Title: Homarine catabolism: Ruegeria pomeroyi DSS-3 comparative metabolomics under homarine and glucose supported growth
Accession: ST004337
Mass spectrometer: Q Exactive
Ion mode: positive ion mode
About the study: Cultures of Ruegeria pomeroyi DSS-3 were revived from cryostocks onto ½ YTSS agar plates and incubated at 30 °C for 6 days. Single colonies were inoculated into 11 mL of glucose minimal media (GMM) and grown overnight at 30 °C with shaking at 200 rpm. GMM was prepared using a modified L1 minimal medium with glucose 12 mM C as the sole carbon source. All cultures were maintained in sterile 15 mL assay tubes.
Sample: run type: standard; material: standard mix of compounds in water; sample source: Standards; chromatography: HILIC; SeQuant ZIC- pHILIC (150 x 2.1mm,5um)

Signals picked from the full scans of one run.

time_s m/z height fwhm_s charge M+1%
508 125.071 3.5e5 4 - -
508 102.067 3.4e5 5 - -
508 117.066 3.3e5 7 - -
508 99.056 3.2e5 4 - -
508 126.103 3.2e5 5 - -
508 123.055 2.9e5 4 - -
508 152.082 2.7e5 7 - -
508 113.071 2.7e5 4 - -
508 125.082 2.7e5 4 - -
508 89.071 2.7e5 4 - -
508 84.056 2.7e5 5 - -
514 86.061 4.7e5 51 - -
520 234.077 7.2e5 157 - -
523 73.077 1.2e6 4 - -
523 98.072 9.4e5 4 - -
523 101.071 8.1e5 4 - -
523 112.087 5.9e5 4 - -
523 97.077 5.1e5 4 - -
523 140.082 3.8e5 5 - -
523 110.072 2.6e5 5 - -
523 122.071 2.5e5 7 - -
524 123.044 1.2e6 8 1 8
524 165.055 2.2e6 15 - -
524 118.065 6.3e5 56 1 13
524 91.055 5.6e5 16 - -
525 182.081 1.1e7 15 1 10
525 136.076 2.9e6 14 1 9
525 147.044 5.8e5 15 1 12
525 95.050 3.4e5 14 - -
528 188.035 2.2e6 17 1 5
528 119.049 7.4e5 14 - -
528 168.049 5.7e5 16 - -
529 166.053 1.1e7 19 - -
529 149.027 1.1e6 20 - -
530 266.160 2.7e5 12 - -
531 179.005 4.6e6 4 - -
531 204.123 3.8e6 4 - -
531 98.072 3.6e6 4 - -
531 112.087 2.6e6 7 - -
531 73.077 2.4e6 4 - -
531 101.071 1.9e6 4 - -
531 218.139 1.8e6 4 - -
531 144.102 8.5e5 4 - -
531 136.062 7.3e5 4 - -
531 95.061 6.3e5 4 - -
531 102.055 3.9e5 6 - -
531 121.065 3.3e5 4 - -
532 60.065 5.0e5 114 - -
533 121.032 9.8e7 15 1 4
533 122.097 1.7e6 389 - -
533 122.032 8.9e5 14 - -
533 259.058 3.3e5 24 - -
534 179.085 1.2e6 14 - -
534 167.057 6.5e5 19 - -
534 87.045 5.7e5 16 - -
534 213.099 3.3e5 299 - -
534 160.097 1.9e8 16 1 8
534 161.094 7.8e5 14 - -
534 206.102 5.3e5 15 - -
534 85.029 2.6e5 17 - -
534 211.058 2.5e5 23 - -
535 88.076 3.3e5 23 - -
536 243.084 2.9e6 28 1 12
537 218.150 2.1e6 15 1 12
537 238.129 2.5e5 16 - -
538 262.128 8.9e7 26 1 12
538 130.086 5.1e7 14 1 7
538 350.181 5.3e5 9 - -
540 84.081 7.8e6 18 1 7
540 208.064 2.8e5 13 - -
542 73.077 9.5e6 4 - -
542 101.071 5.7e6 4 - -
542 98.072 3.7e6 5 - -
542 97.077 2.1e6 5 - -
542 112.087 2.0e6 6 - -
542 179.005 1.8e6 4 - -
542 204.123 1.7e6 4 - -
542 102.067 8.5e5 6 - -
542 218.139 7.9e5 4 - -
542 74.097 7.1e5 28 - -
542 110.072 5.2e5 5 - -
542 139.050 4.6e5 5 - -
542 75.056 3.9e5 4 - -
542 131.083 3.3e5 10 - -
545 92.037 7.9e5 46 - -
548 211.105 4.2e6 17 1 9
548 377.239 3.5e5 12 1 19
548 247.176 2.5e5 12 - -
549 227.079 4.4e5 16 - -
550 189.123 4.4e7 15 1 9
550 126.092 1.4e6 15 1 9
550 190.121 2.7e5 15 - -
552 229.104 2.7e5 15 - -
554 211.094 6.8e5 14 - -
556 136.112 3.0e5 237 1 12
558 194.085 3.0e5 217 - -
560 116.071 4.5e7 14 1 6
560 212.095 4.2e6 397 - -
560 70.066 3.9e6 14 1 5
560 243.027 1.1e6 18 1 9
561 227.053 1.4e7 16 1 8
561 222.097 1.6e6 14 - -
561 205.071 1.0e6 14 1 8
561 431.116 7.7e5 12 1 22
561 119.034 6.0e5 15 - -
561 101.024 3.2e5 13 - -
561 305.030 2.5e5 13 - -
562 157.097 3.1e5 14 - -
563 87.045 8.6e5 13 - -
563 438.141 2.8e5 19 - -
564 86.061 3.8e5 8 - -
566 162.076 4.8e7 14 1 7
566 98.061 4.2e6 14 1 6
567 385.129 2.1e7 22 1 16
567 144.066 4.2e6 14 1 6
569 118.065 4.8e5 16 - -
572 136.062 6.2e5 25 1 6
573 73.077 2.1e6 4 - -
573 101.071 1.3e6 4 - -
573 160.097 1.2e6 4 - -
573 262.129 1.1e6 4 - -
573 98.072 9.5e5 4 - -
573 87.092 8.1e5 5 - -
573 97.077 5.5e5 4 - -
573 121.032 4.9e5 4 - -
573 112.087 4.7e5 4 - -
573 127.073 2.7e5 12 - -
573 85.077 2.5e5 4 - -
574 407.111 6.2e5 24 1 19
575 220.064 8.3e5 15 1 9
575 213.073 4.3e5 19 - -
576 596.217 3.2e5 28 1 29
582 73.077 3.1e5 4 - -
582 262.129 2.9e5 4 - -
582 98.072 2.5e5 4 - -
589 120.066 5.4e6 20 - -
590 73.077 8.5e5 4 - -
590 101.071 5.5e5 4 - -
590 87.092 4.2e5 4 - -
590 98.072 3.9e5 4 - -
593 74.061 7.9e5 20 1 4
593 121.069 2.5e5 19 - -
594 102.055 7.4e5 20 - -
595 242.063 2.2e6 28 - -
596 258.037 3.1e5 28 - -
599 243.067 2.5e5 27 - -
601 162.112 6.9e7 13 1 8
601 97.077 6.8e5 4 - -
601 160.097 5.8e5 4 - -
601 98.072 4.8e5 4 - -
601 112.087 3.5e5 4 - -
601 163.109 2.8e5 14 - -
602 92.037 7.6e5 35 - -
604 274.090 3.2e5 29 - -
605 216.086 4.0e5 30 - -
607 118.065 4.4e5 41 - -
608 252.108 1.1e7 30 1 10
608 147.115 2.6e5 14 - -
608 87.045 2.5e5 14 - -
609 146.117 6.7e7 14 1 8
610 234.097 1.5e6 27 1 10
610 144.102 5.2e6 13 1 8
610 312.116 1.6e6 29 1 14
613 220.082 1.1e7 28 1 9
613 290.135 8.7e6 27 1 12
629 202.069 7.5e5 15 1 8
630 162.076 1.1e7 16 1 7
630 180.087 9.6e6 16 1 7
630 144.066 7.6e5 17 1 6
631 126.055 2.7e5 16 - -
637 230.102 2.9e5 27 - -
637 92.037 6.3e5 201 - -
638 377.056 1.0e6 36 1 12
639 355.074 3.1e6 36 1 11
646 258.110 2.9e5 13 1 10
653 86.061 1.5e6 23 1 6
653 155.043 7.8e5 33 1 5
653 114.055 2.6e5 18 - -
654 132.066 1.6e7 19 1 6
654 130.050 7.9e6 26 1 6
654 83.061 1.6e6 4 - -
654 171.076 5.3e5 24 1 10
655 90.056 2.8e6 21 - -
655 133.061 1.5e6 37 - -
655 169.058 7.0e5 18 1 6
656 147.076 1.3e7 27 1 5
656 84.045 1.7e6 33 1 5
662 346.082 3.3e5 18 - -
663 146.118 3.3e5 6 - -
664 97.077 2.6e5 6 - -
666 345.078 2.4e6 21 - -
667 423.055 3.1e5 18 1 19
667 330.073 2.6e5 26 - -
668 179.074 1.2e7 13 1 8
668 117.055 9.7e5 11 1 7
668 146.980 4.4e5 313 - -
670 148.060 4.4e6 26 - -
672 144.982 1.0e6 306 - -
673 149.064 2.8e5 25 - -
674 308.091 1.4e6 25 - -
675 203.115 3.3e5 15 2 25
677 258.110 2.4e7 14 1 10
677 104.107 3.8e5 14 - -
678 133.080 5.6e6 12 1 10
678 280.092 2.9e6 13 1 10
678 336.087 8.9e5 12 1 11
678 114.066 7.7e5 12 - -
678 114.092 3.1e5 373 - -
679 132.077 1.2e8 12 1 0
679 133.074 1.4e6 12 1 4
680 296.066 3.5e5 11 1 19
683 106.050 1.8e6 22 1 4
683 118.065 4.5e5 83 - -
687 132.066 2.8e5 14 1 6
698 102.128 5.9e5 30 1 7
705 76.040 7.3e5 13 - -
707 284.033 2.8e5 23 1 7
708 206.055 4.9e5 17 1 7
708 291.044 4.4e5 32 1 9
709 184.073 1.0e7 15 1 5
709 262.051 1.3e6 13 1 5
709 269.062 1.3e6 21 1 8
711 360.150 2.0e6 13 1 13
711 134.045 9.9e5 26 1 5
712 365.105 7.4e6 15 1 14
713 381.079 6.2e5 13 1 15
714 118.065 5.0e5 32 - -
717 241.031 1.7e6 20 1 7
717 263.013 3.3e5 37 1 8
719 123.041 3.6e5 76 - -
722 168.044 7.7e6 12 1 3
722 70.066 3.2e5 19 1 7
723 176.103 1.9e7 16 1 6
723 159.076 1.2e7 16 1 6
723 190.026 1.5e6 13 1 4
723 113.071 1.3e6 17 1 6
723 116.071 3.7e5 16 1 9
723 214.059 2.9e5 14 - -
723 198.085 2.6e6 15 1 6
725 64.017 3.1e5 89 - -
727 273.119 2.4e6 21 1 11
730 162.998 3.2e5 14 1 5
737 118.065 4.0e5 4 - -
746 118.065 4.0e5 9 - -
751 87.092 9.9e5 4 - -
751 74.097 9.0e5 882 - -
751 73.077 7.9e5 4 - -
751 101.071 7.8e5 4 - -
751 97.077 2.9e5 4 - -
751 98.072 2.9e5 4 - -
752 118.065 4.1e5 8 - -
761 315.105 2.1e6 15 1 13
763 400.148 9.6e5 21 - -
765 118.065 4.2e5 11 - -
766 399.144 5.8e6 23 - -
769 118.065 4.5e5 22 - -
770 283.019 2.6e5 19 1 9
771 329.084 5.3e6 12 1 13
771 324.129 1.3e6 14 1 12
771 345.058 7.0e5 12 1 13
771 205.071 5.3e5 14 1 9
771 85.029 3.3e5 14 1 6
771 307.102 3.3e5 12 1 16
771 365.155 2.8e5 14 1 13
772 109.029 2.9e5 16 1 8
785 158.118 3.0e5 24 - -
792 118.065 4.2e5 15 - -
797 291.130 1.7e6 13 1 11
797 207.105 7.2e5 21 1 9
810 128.954 3.1e5 52 - -
819 118.065 4.3e5 16 - -
825 118.065 4.2e5 6 - -
825 142.939 2.7e5 71 - -
835 118.065 4.5e5 13 - -
843 118.065 4.3e5 6 - -
851 118.065 4.5e5 8 - -
856 118.065 4.7e5 13 - -
876 118.065 4.3e5 12 - -
885 118.065 4.4e5 16 - -
886 194.093 7.8e5 25 - -
890 193.089 9.3e6 24 - -
890 131.070 2.0e6 23 1 7
890 195.085 4.3e5 24 1 9
893 83.061 2.3e6 300 - -
899 118.065 4.5e5 11 - -
917 118.065 4.5e5 15 - -
929 118.065 4.6e5 6 - -
936 118.065 4.5e5 12 - -
952 128.954 2.9e5 255 - -
958 118.065 4.8e5 15 - -
962 118.065 5.1e5 28 - -
983 62.061 2.2e6 47 - -
989 118.065 4.7e5 6 - -
1003 118.065 5.1e5 11 - -
1011 118.065 4.9e5 6 - -
1017 118.065 5.0e5 12 - -
1035 163.108 8.4e5 35 1 7
1035 118.065 5.3e5 11 - -
1038 87.092 5.9e5 5 - -
1038 73.077 4.4e5 4 - -
1038 101.071 2.9e5 4 1 5
1038 228.196 2.5e5 909 - -
1039 116.071 1.1e6 26 1 6
1039 115.087 2.6e5 27 1 7
1040 133.097 2.0e6 27 1 6
1052 110.072 2.8e5 154 - -
1057 156.077 9.7e5 250 - -
1062 118.065 5.0e5 13 - -
1091 118.065 6.2e5 17 - -
1100 104.071 4.9e5 45 - -
1104 122.073 4.3e5 25 - -
1111 118.065 5.6e5 4 - -
1116 122.073 3.7e5 9 - -
1120 61.040 3.2e5 90 - -
1123 104.107 3.7e7 25 1 0
1123 105.111 2.1e6 25 1 2
1124 60.064 8.4e5 395 1 2
1124 118.065 5.9e5 20 - -
1124 60.058 3.0e5 40 - -
1134 118.065 5.1e5 7 - -
1140 118.065 5.5e5 28 - -
1148 104.071 3.7e5 8 - -
1159 104.071 3.7e5 11 - -
1165 104.071 3.7e5 254 - -
1170 118.065 5.7e5 6 - -
1178 130.086 3.2e5 29 1 8
1182 147.113 6.2e5 26 - -
1184 118.065 5.5e5 13 - -
1195 118.065 5.2e5 11 - -
1211 118.065 5.5e5 20 - -
1234 118.065 5.3e5 11 - -
1241 175.119 5.2e6 29 1 6
1263 118.065 5.8e5 32 - -
1274 118.065 5.6e5 10 - -
1282 118.065 5.7e5 16 - -
1300 118.065 5.6e5 5 - -
1305 118.065 5.8e5 11 - -
1330 118.065 6.6e5 21 - -
1336 118.065 6.4e5 4 - -
1341 118.065 6.2e5 5 - -
1345 118.065 6.0e5 10 - -
1348 149.023 3.4e5 849 - -
1368 118.065 5.9e5 7 - -
1374 118.065 6.3e5 7 - -
1380 118.065 6.5e5 5 - -
1390 118.065 7.7e5 7 - -
1392 197.009 2.8e5 139 - -
1393 123.041 3.2e6 288 - -
1400 118.065 7.6e5 10 - -
1400 74.061 3.3e5 16 - -
1402 143.040 3.2e5 147 - -
1403 118.065 7.5e5 7 - -
1414 124.041 4.0e5 165 - -
1422 164.067 3.3e6 392 1 3
1422 139.018 1.6e6 469 - -
1422 180.044 8.2e5 245 1 7
1422 165.067 3.4e5 281 - -
1422 73.040 2.9e5 23 - -
1424 61.049 2.8e5 8 - -
1425 118.065 1.2e6 10 - -
1426 114.092 4.8e5 586 - -
1433 118.065 1.2e6 19 - -
1436 113.071 2.5e5 33 - -
1437 125.038 4.7e5 219 - -
1438 97.992 9.9e5 151 - -
1438 126.103 3.2e5 15 - -
1443 94.046 2.6e5 59 - -
1444 74.097 6.4e5 5 - -
1448 74.097 6.0e5 6 - -
1449 87.092 4.2e5 22 - -
1449 94.046 2.5e5 4 - -
1453 118.065 9.9e5 6 - -
1457 94.046 2.7e5 21 - -
1459 141.051 1.4e6 120 1 14
1460 104.071 3.7e5 47 - -
1462 118.065 9.8e5 5 - -
1462 87.092 4.8e5 4 - -
1466 118.065 9.8e5 13 - -
1469 182.078 8.4e5 84 - -
1469 126.103 6.3e5 35 - -
1469 76.040 4.6e5 31 - -
1469 117.103 3.8e5 32 - -
1469 157.029 3.6e5 88 - -
1470 97.077 3.3e5 55 - -
1472 74.097 5.5e5 15 - -
1473 99.056 3.4e5 53 - -
1473 159.062 2.7e5 71 - -
1474 93.022 3.4e5 71 - -
1475 87.092 6.8e5 14 - -
1476 116.002 2.8e5 85 - -
1478 118.065 9.5e5 7 - -
1481 94.046 2.5e5 27 - -
1489 74.097 5.8e5 7 - -
1491 118.065 9.3e5 13 - -
1495 113.071 3.7e5 56 - -
1496 119.082 2.3e6 41 1 4
1496 100.025 5.8e5 76 - -
